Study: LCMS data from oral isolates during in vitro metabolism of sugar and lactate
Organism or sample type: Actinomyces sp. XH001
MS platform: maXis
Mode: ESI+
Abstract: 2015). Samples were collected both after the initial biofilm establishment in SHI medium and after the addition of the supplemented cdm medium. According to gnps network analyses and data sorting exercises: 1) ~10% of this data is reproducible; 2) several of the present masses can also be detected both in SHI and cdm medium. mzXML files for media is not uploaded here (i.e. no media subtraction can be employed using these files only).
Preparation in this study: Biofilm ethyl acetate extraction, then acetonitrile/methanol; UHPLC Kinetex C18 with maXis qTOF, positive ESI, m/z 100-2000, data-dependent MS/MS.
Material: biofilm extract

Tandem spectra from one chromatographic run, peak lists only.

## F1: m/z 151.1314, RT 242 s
	135.103  100
	134.097  29
	151.129  21
	136.109  14
	106.069  11
	107.068  9
	132.004  8
	149.020  8
	110.094  7
	146.933  7
	120.078  6
	122.054  6
	149.105  6
	138.176  5
	110.014  5

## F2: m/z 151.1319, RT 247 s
	135.103  100
	134.095  52
	151.130  38
	136.105  34
	132.003  20
	120.077  15
	119.017  10
	116.059  9
	122.094  8
	110.974  8
	107.076  8
	132.080  7
	109.085  7
	94.078  7
	110.008  7
	148.002  7
	140.063  7
	91.054  6
	133.010  6
	138.071  5
	133.027  5
	136.932  4

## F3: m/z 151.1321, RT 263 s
	135.104  100
	134.096  37
	151.130  15
	136.107  11
	132.002  9
	122.096  5
	137.108  4
	112.992  4
	148.114  4
	119.037  4
	117.066  4
	137.074  4
	149.134  3
	128.020  3
	120.082  2
	146.095  2

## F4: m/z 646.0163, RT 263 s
	644.010  100
	646.010  11
	350.408  3
	392.349  2
	207.035  2
	427.909  2
	219.012  2
	526.322  2
	643.434  2
	430.445  2
	499.204  2
	219.994  2
	346.874  2
	472.924  2
	524.201  2
	446.858  2
	414.873  2
	551.841  2
	523.901  2
	419.039  2
	603.438  2
	433.116  2
	591.661  2
	253.080  2
	327.219  2
	387.128  2
	602.017  2
	628.829  2
	373.967  1
	405.835  1
	638.045  1
	422.971  1
	535.912  1
	641.367  1
	470.966  1
	556.324  1

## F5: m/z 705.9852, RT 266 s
	644.010  100
	645.005  21
	548.839  21
	462.123  14
	373.367  13
	558.039  13
	686.007  13
	314.949  12
	320.034  11
	475.941  11
	329.141  11
	604.930  11
	478.868  10
	502.982  10
	479.979  9
	307.816  9
	518.018  9
	538.071  9
	520.022  8
	539.022  8
	433.995  8
	387.214  8
	637.964  8
	560.844  8
	602.023  8
	648.516  8
	658.383  8
	479.909  8
	617.962  8
	332.921  7
	435.206  7
	542.896  7
	593.972  7
	394.947  7
	646.017  7
	517.932  7

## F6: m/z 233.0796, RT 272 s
	233.077  100
	190.053  11
	215.130  10
	194.000  10
	118.958  9
	206.932  9
	212.033  9
	130.999  8
	176.006  8
	230.964  8
	149.950  7
	140.964  7
	128.987  7
	98.973  7
	155.118  7
	187.031  7
	184.062  6
	212.007  6
	118.939  6
	125.094  6
	100.995  5
	174.957  5
	118.974  4
	158.926  3

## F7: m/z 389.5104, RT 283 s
	193.999  100
	350.021  100
	207.987  99
	339.090  99
	348.997  90
	375.767  90
	310.988  89
	348.663  88
	329.983  85
	339.007  85
	339.992  84
	373.954  82
	112.924  78
	254.974  78
	197.080  77
	297.987  77
	377.950  74
	266.205  73
	270.973  73
	342.231  71
	365.906  70
	370.270  70
	372.971  70
	387.234  69
	247.930  67
	149.028  66
	289.945  66
	337.882  66
	210.936  62
	269.936  60
	290.915  60
	203.017  59
	338.804  59

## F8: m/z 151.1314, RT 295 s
	135.104  100
	151.131  25
	134.098  23
	136.108  19
	120.081  17
	105.076  5
	123.099  5
	146.052  5
	91.051  4
	131.001  4
	120.024  4
	103.054  4
	116.929  4
	137.105  4
	149.064  4
	133.052  4
	129.017  4
	121.080  3
	132.007  3
	111.006  3
	115.051  3
	128.016  3
	148.040  3
	122.098  3
	135.003  3
	107.072  3
	135.066  2
	104.048  2

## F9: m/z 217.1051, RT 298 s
	217.105  100
	168.924  15
	151.146  15
	110.977  14
	214.925  14
	115.960  14
	148.113  13
	105.068  12
	181.113  12
	98.997  12
	198.180  12
	211.011  11
	193.005  11
	152.023  10
	172.926  10
	175.010  10
	146.999  10
	166.931  9
	152.999  7
	161.134  4

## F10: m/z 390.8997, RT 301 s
	149.023  100
	100.971  80
	279.980  75
	228.972  68
	369.012  67
	345.075  65
	241.962  64
	330.990  64
	332.994  64
	349.009  62
	361.284  62
	128.959  60
	345.974  60
	360.011  60
	370.263  60
	251.952  59
	208.926  58
	311.171  58
	369.999  58
	236.037  54
	133.082  52
	355.970  52
	207.098  51
	271.924  51
	338.003  51
	165.975  49

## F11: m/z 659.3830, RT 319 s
	364.913  100
	582.029  78
	466.188  75
	483.452  75
	621.276  71
	420.499  69
	543.467  69
	561.957  69
	615.175  69
	567.396  67
	457.979  64
	641.010  62
	602.026  60
	455.988  58
	279.039  55
	622.010  55
	102.024  54
	657.036  51
	478.925  48
	569.018  47
	454.849  46
	344.883  45
	258.933  41
	355.985  40
	641.993  39
	657.352  36
	329.239  32
	575.861  31
	486.520  28
	569.987  28

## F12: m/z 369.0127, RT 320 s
	339.996  100
	328.997  93
	242.027  90
	339.000  88
	349.009  87
	135.002  84
	212.915  84
	341.712  84
	291.913  82
	296.985  81
	140.915  78
	149.945  78
	309.029  78
	144.890  76
	313.935  75
	327.947  75
	329.983  74
	367.053  74
	323.225  72
	285.105  71
	175.060  69
	232.992  69
	305.071  69

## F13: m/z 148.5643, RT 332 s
	135.104  100
	134.097  37
	120.079  13
	132.008  6
	118.062  5
	133.017  5
	132.082  5
	130.969  5
	136.106  5
	122.061  5
	106.002  5
	107.091  4
	106.061  4
	94.076  3
	137.016  3
	88.015  3
	124.017  3
	129.049  3

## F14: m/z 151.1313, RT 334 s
	135.104  100
	134.095  43
	151.130  40
	136.107  23
	132.005  8
	120.080  7
	137.111  7
	117.960  5
	148.115  5
	106.064  4
	131.959  4
	119.071  4
	111.966  4
	137.060  4
	108.084  3
	149.120  3
	133.091  3
	118.070  3
	137.004  3
	137.151  3
	80.986  2
	135.846  2

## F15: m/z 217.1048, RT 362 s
	217.103  100
	144.945  14
	161.947  14
	176.911  13
	157.016  12
	181.055  12
	177.011  9
	215.034  9
	125.023  9
	192.995  5

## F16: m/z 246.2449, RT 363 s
	226.180  100
	208.171  33
	246.244  24
	227.181  20
	163.150  18
	180.174  18
	111.080  11
	181.159  11
	199.188  11
	93.067  8
	201.141  8
	133.066  7
	206.926  7
	147.122  7
	211.165  7
	174.994  7
	231.049  7
	244.134  7
	143.108  7
	182.158  7
	97.071  6
	135.110  6
	173.134  6
	100.079  6
	192.148  6
	129.090  6
	110.062  6
	226.088  6
	180.024  6
	209.176  6
	95.089  5
	181.123  5
	122.103  5
	226.219  5
	198.185  5
	140.148  5

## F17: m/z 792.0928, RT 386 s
	171.062  100
	644.019  26
	442.917  13
	172.064  11
	645.007  11
	428.919  11
	348.355  10
	586.372  10
	173.038  10
	557.936  10
	429.789  9
	454.205  9
	243.938  9
	327.976  9
	725.890  9
	697.844  8
	723.849  8
	534.780  8
	471.900  8
	613.823  8
	709.915  8
	608.014  8
	772.431  7
	356.921  7
	622.010  7
	743.508  7
	458.000  7
	581.938  7
	648.905  7
	685.977  7
	359.946  7
	449.885  7
	645.138  6
	622.030  6
	711.936  6
	418.868  6

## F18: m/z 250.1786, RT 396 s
	250.179  100
	217.141  10
	187.083  10
	127.914  9
	131.001  9
	140.139  9
	206.929  9
	228.909  8
	159.115  8
	211.966  8
	235.237  8
	190.012  8
	208.926  7
	226.109  7
	233.114  7
	149.054  7
	186.903  7
	170.012  6
	156.948  5
	193.045  5
	211.188  5
	210.269  5
	211.755  4

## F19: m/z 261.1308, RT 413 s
	261.129  100
	217.062  17
	150.016  16
	259.276  15
	126.978  15
	203.031  14
	130.996  13
	164.959  13
	179.006  13
	133.066  12
	211.142  12
	128.986  11
	236.202  11
	211.017  11
	177.004  10
	218.945  10
	228.894  10
	235.075  10
	179.107  10
	193.003  9
	250.970  9
	231.991  8
	219.110  8
	107.076  8
	126.935  7
	140.912  5

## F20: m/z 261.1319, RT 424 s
	261.129  100
	161.924  11
	180.944  11
	259.279  11
	249.082  11
	179.963  10
	163.073  10
	214.967  9
	176.932  9
	175.147  9
	219.930  8
	180.902  8
	236.969  8
	128.983  7
	186.985  6
	256.056  6
	179.990  6

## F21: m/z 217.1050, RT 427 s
	217.103  100
	177.006  21
	105.060  15
	151.110  13
	136.929  13
	162.918  12
	191.007  12
	211.219  12
	100.985  12
	131.001  12
	164.150  11
	139.092  10
	186.968  10
	165.008  8
	198.189  8
	106.992  6

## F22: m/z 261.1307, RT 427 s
	261.131  100
	191.915  14
	259.282  14
	139.146  13
	259.173  12
	158.929  12
	245.152  12
	112.992  12
	247.129  11
	220.080  10
	231.173  10
	179.965  9
	150.894  9
	162.923  8
	219.116  8
	146.987  7
	201.946  7
	223.043  7

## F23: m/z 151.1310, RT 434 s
	135.104  100
	151.131  48
	134.096  42
	136.107  21
	120.080  10
	107.069  6
	105.053  4
	121.085  4
	149.118  3
	106.059  3
	132.955  3
	95.094  3
	132.003  3
	132.077  3
	120.011  3
	103.054  3
	118.066  3
	60.028  3
	117.063  3
	137.025  2
	91.051  2
	134.941  2
	119.072  2
	139.062  2
	137.118  2
	122.056  2
	135.163  1

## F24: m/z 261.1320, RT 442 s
	261.131  100
	201.124  16
	230.004  15
	258.181  15
	184.906  14
	231.098  14
	180.995  14
	190.097  14
	207.095  13
	188.031  13
	142.959  13
	181.947  12
	218.907  12
	194.944  12
	101.950  11
	259.177  11
	212.065  10
	133.008  10
	100.987  9
	150.897  9
	207.032  9
	205.132  8
	209.030  6

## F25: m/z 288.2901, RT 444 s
	288.290  100
	193.996  29
	181.971  16
	244.047  15
	212.001  14
	286.684  14
	223.028  14
	266.107  12
	158.922  11
	157.910  10
	247.990  10
	286.253  9
	182.971  9
	286.303  9
	234.999  7

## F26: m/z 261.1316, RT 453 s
	261.130  100
	219.113  20
	187.064  12
	117.073  10
	152.985  9
	235.020  9
	182.971  8
	239.893  8
	158.929  8
	142.970  8
	176.060  8
	244.993  8
	175.018  7
	207.095  6
	259.170  6
	228.037  6
	227.956  5

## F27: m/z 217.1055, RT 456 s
	217.106  100
	144.086  12
	194.102  11
	184.976  9
	160.981  8
	177.006  7
	174.989  6
	176.956  5

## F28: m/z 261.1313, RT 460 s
	261.130  100
	255.951  12
	171.959  11
	210.027  11
	259.240  10
	259.160  10
	200.205  9
	211.136  9
	184.101  9
	259.122  9
	248.953  8
	112.920  8
	200.084  8
	230.889  7
	222.066  7
	132.923  7
	178.968  7
	224.093  6
	223.046  6
	125.964  5
	214.944  5
	219.039  4

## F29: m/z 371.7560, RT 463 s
	369.345  100
	198.032  87
	337.998  86
	285.708  84
	317.988  84
	331.011  82
	344.787  81
	351.871  79
	100.969  78
	152.972  77
	311.951  77
	247.930  75
	369.292  75
	132.889  74
	144.077  74
	355.291  73
	307.936  71
	338.995  71
	353.938  68
	255.925  66

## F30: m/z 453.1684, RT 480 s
	453.169  100
	179.877  10
	301.035  10
	224.925  10
	412.470  10
	298.042  9
	435.145  9
	291.934  8
	106.908  8
	259.160  8
	282.029  8
	289.884  8
	295.067  8
	428.322  8
	214.186  8
	373.260  8
	254.069  7
	262.913  7
	433.183  7
	182.086  7
	448.872  7
	420.487  7
	410.060  6
	348.199  6
	375.112  6
	300.035  6
	439.027  6
	384.923  6
	280.024  5
	341.246  5
	242.130  5
	282.986  5
	398.122  4
	449.497  4

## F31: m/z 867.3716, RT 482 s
	453.166  100
	454.169  45
	455.163  18
	423.942  12
	135.000  10
	649.067  10
	325.167  10
	651.859  10
	677.735  9
	562.807  9
	580.992  9
	437.194  9
	547.773  9
	424.807  9
	456.741  9
	270.911  8
	510.932  8
	535.780  8
	829.049  8
	456.175  7
	683.935  7
	705.409  7
	524.817  7
	622.026  7
	717.960  7
	597.981  7
	849.029  7
	572.123  6
	247.166  6
	588.877  6
	644.037  6
	784.007  6
	629.474  6
	632.153  6
	715.818  5
	561.727  5

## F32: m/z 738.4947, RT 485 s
	437.191  100
	644.013  39
	438.198  37
	645.022  17
	504.787  11
	286.128  9
	650.828  9
	115.034  9
	662.343  9
	158.959  8
	317.076  8
	325.986  8
	434.925  8
	689.552  7
	536.429  7
	167.072  7
	304.960  7
	623.014  7
	122.017  7
	624.396  7
	226.956  6
	622.011  6
	523.282  6
	702.911  6
	443.802  6
	687.312  6
	620.751  6
	734.910  6
	439.195  6
	586.007  6
	623.899  6
	646.008  6
	494.852  5
	649.022  5
	373.106  5
	593.008  5

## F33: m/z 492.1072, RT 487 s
	204.088  100
	492.101  37
	172.113  19
	174.107  16
	300.997  15
	408.305  15
	194.994  14
	259.914  14
	313.115  13
	326.986  13
	431.172  13
	250.935  12
	270.973  12
	380.954  12
	161.044  12
	406.365  11
	205.092  11
	421.949  11
	206.083  10
	313.200  10
	317.831  10
	148.021  10
	116.055  9
	162.040  9
	288.040  9
	387.113  9
	352.838  8
	445.136  8
	455.126  8
	428.169  8
	427.173  8
	461.136  8
	485.143  7
	467.926  7
	258.850  7
	280.981  7

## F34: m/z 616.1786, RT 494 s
	616.176  100
	557.160  93
	558.163  40
	559.165  21
	555.166  17
	492.474  16
	140.146  14
	602.018  14
	614.177  14
	567.070  13
	438.006  13
	501.101  12
	602.155  12
	558.035  12
	365.140  12
	447.095  12
	362.246  11
	539.990  11
	562.180  11
	543.403  11
	498.148  11
	440.843  11
	513.134  10
	559.357  10
	362.894  10
	508.914  10
	570.169  10
	368.011  10
	348.925  9
	464.862  9
	545.149  9
	573.972  9
	568.298  9
	535.006  9
	547.875  9
	598.171  9

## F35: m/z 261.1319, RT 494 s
	261.131  100
	219.109  17
	204.150  12
	155.097  11
	179.144  11
	259.282  10
	136.918  10
	222.179  9
	238.948  9
	215.096  9
	218.945  9
	247.930  9
	239.034  9
	132.967  8
	222.155  8
	177.006  8
	205.152  8
	179.968  8
	203.142  8
	220.004  7
	250.082  7
	259.090  7
	225.881  7
	171.003  7
	178.998  6
	240.874  6
	201.156  6

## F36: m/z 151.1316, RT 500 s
	135.104  100
	134.096  34
	151.131  31
	136.108  16
	120.081  12
	107.076  3
	133.933  3
	119.071  3
	105.033  3
	135.142  3
	147.107  2
	110.021  2
	133.008  2
	121.092  2
	132.080  2
	106.069  2
	131.996  2
	117.071  2
	122.094  2
	137.111  2
	149.023  2
	133.086  2
	137.877  2
	103.050  2
	118.060  1
	136.069  1

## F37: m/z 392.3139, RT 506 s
	392.309  100
	336.158  80
	138.961  60
	149.026  57
	348.114  55
	223.019  54
	348.010  54
	359.818  53
	329.178  50
	224.928  48
	218.948  47
	294.941  47
	375.008  46
	372.259  45
	348.166  45
	328.842  44
	145.022  42
	339.996  42
	312.092  41
	360.132  40
	239.948  39
	251.920  39
	326.152  39
	290.878  38
	184.074  37

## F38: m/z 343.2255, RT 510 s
	343.223  100
	242.905  10
	97.990  9
	339.985  9
	128.986  7
	301.882  7
	299.239  7
	193.997  7
	285.178  7
	301.029  7
	303.933  7
	319.145  7
	106.035  7
	233.853  7
	227.953  7
	320.045  7
	284.948  6
	185.223  6
	252.723  6
	271.197  6
	109.098  6
	298.042  6
	313.207  6
	333.961  6
	287.159  5
	340.922  5
	341.210  5
	341.222  5
	233.096  4
	250.002  4
	326.295  4

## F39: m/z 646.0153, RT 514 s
	644.010  100
	646.022  11
	644.143  4
	338.395  4
	359.894  4
	115.999  3
	430.908  3
	233.074  3
	560.690  3
	584.043  3
	422.015  3
	604.472  3
	447.760  3
	484.950  3
	515.987  3
	613.878  3
	639.007  2
	205.004  2
	260.180  2
	628.970  2
	504.864  2
	598.079  2
	391.204  2
	442.813  2
	599.238  2
	168.937  2
	246.138  2
	507.860  2
	622.027  2
	475.942  2
	311.168  2
	594.891  2
	352.909  2
	630.993  2
	635.465  2
	636.835  2

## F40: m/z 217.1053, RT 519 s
	217.103  100
	182.043  12
	131.026  9
	173.086  8
	105.068  8
	97.990  7
	177.004  7
	100.961  6
	174.989  6
	165.005  6
	194.966  5
	139.041  5
	141.989  4
	158.960  4
